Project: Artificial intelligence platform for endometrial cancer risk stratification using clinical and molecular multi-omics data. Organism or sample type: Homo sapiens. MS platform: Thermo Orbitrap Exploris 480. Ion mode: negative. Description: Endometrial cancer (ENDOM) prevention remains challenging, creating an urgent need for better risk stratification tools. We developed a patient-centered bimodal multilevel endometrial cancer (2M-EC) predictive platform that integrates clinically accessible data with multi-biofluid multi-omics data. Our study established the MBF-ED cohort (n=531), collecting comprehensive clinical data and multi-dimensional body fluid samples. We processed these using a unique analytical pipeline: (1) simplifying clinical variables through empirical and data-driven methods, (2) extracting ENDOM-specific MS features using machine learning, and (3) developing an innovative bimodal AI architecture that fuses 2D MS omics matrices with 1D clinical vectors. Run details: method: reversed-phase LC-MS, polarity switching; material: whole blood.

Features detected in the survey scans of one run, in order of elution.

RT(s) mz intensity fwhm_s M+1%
578 246.075 1.9e6 25 -
578 584.417 1.1e6 13 54
578 824.551 6.9e5 11 -
578 803.555 6.1e5 11 -
578 524.440 2.0e6 9 -
578 427.380 1.7e6 3 -
578 309.243 1.4e6 4 -
578 788.544 1.2e6 27 -
578 393.241 1.0e6 3 -
578 752.558 7.0e5 9 60
579 480.309 1.3e6 6 -
579 369.301 9.6e5 4 -
579 897.596 9.2e5 7 64
579 859.533 4.2e6 17 49
579 489.395 1.5e6 5 34
579 553.426 1.3e6 12 43
579 492.345 9.2e5 4 -
580 515.410 6.0e6 5 41
580 406.377 9.2e5 7 -
581 547.437 7.0e6 16 39
581 774.544 3.8e6 6 56
581 463.379 2.6e6 9 -
581 365.236 1.9e6 4 30
581 617.476 1.5e6 15 39
581 199.170 8.5e5 16 -
581 736.528 8.5e5 5 -
581 572.362 6.9e5 7 -
581 513.416 4.2e6 3 30
581 868.607 2.9e6 7 55
581 385.311 1.2e6 3 -
581 297.745 6.6e5 7 -
582 476.382 4.7e6 16 -
582 527.410 2.4e6 11 40
582 117.929 2.3e6 5 -
582 558.401 1.4e6 7 41
582 844.561 1.2e6 9 -
582 433.368 9.5e5 9 32
583 833.518 5.5e6 11 44
583 524.299 4.1e6 5 28
583 115.076 4.0e6 5 -
583 695.419 3.2e6 9 57
583 808.512 2.9e6 11 -
583 405.374 2.6e6 12 -
583 439.379 2.3e6 5 -
583 239.587 1.7e6 21 -
583 823.548 1.3e6 14 -
583 505.417 1.0e6 11 -
583 464.382 9.4e5 15 -
583 231.060 7.4e5 11 -
583 232.059 7.1e5 15 -
583 453.386 6.6e5 5 -
583 631.493 6.5e5 15 -
583 390.268 4.4e6 4 23
583 239.075 1.0e6 16 -
583 602.410 8.2e5 6 41
583 441.322 7.0e5 3 -
584 98.939 4.9e6 9 -
584 409.262 1.1e6 4 -
584 416.284 8.3e5 5 -
584 431.389 6.8e5 11 -
584 519.320 6.7e5 3 -
585 367.358 6.9e6 5 23
585 423.384 2.6e6 5 31
585 117.929 2.4e6 3 -
585 794.570 1.9e6 7 62
585 809.516 1.5e6 13 30
585 621.509 1.5e6 11 -
585 297.280 1.2e6 3 -
585 511.304 2.9e6 5 35
585 473.345 9.8e5 3 -
585 246.576 6.2e5 20 -
585 789.548 6.2e5 15 -
585 514.375 6.2e5 7 -
586 477.395 6.4e6 16 34
586 230.062 5.1e6 39 -
586 497.421 1.1e6 4 -
587 508.304 6.9e6 4 32
587 553.483 1.4e6 11 -
587 782.497 1.1e6 9 57
587 365.267 1.0e6 7 -
587 223.028 1.0e6 4 -
587 440.382 7.3e5 9 -
587 161.914 5.4e6 12 -
587 638.463 2.2e6 19 -
587 1092.857 1.7e6 6 59
587 541.447 9.7e5 9 -
587 675.393 8.6e5 6 -
587 84.028 8.1e5 77 -
587 622.513 7.8e5 9 -
587 535.437 6.7e5 19 -
588 99.926 6.8e6 39 -
588 523.437 5.3e6 19 -
588 567.535 4.7e6 4 42
588 70.817 2.6e6 3 -
588 383.189 2.3e6 3 -
588 522.320 1.5e6 4 -
588 589.517 1.0e6 3 -
588 368.242 9.9e5 4 -
588 298.246 7.5e5 7 -
588 70.816 7.2e5 5 -
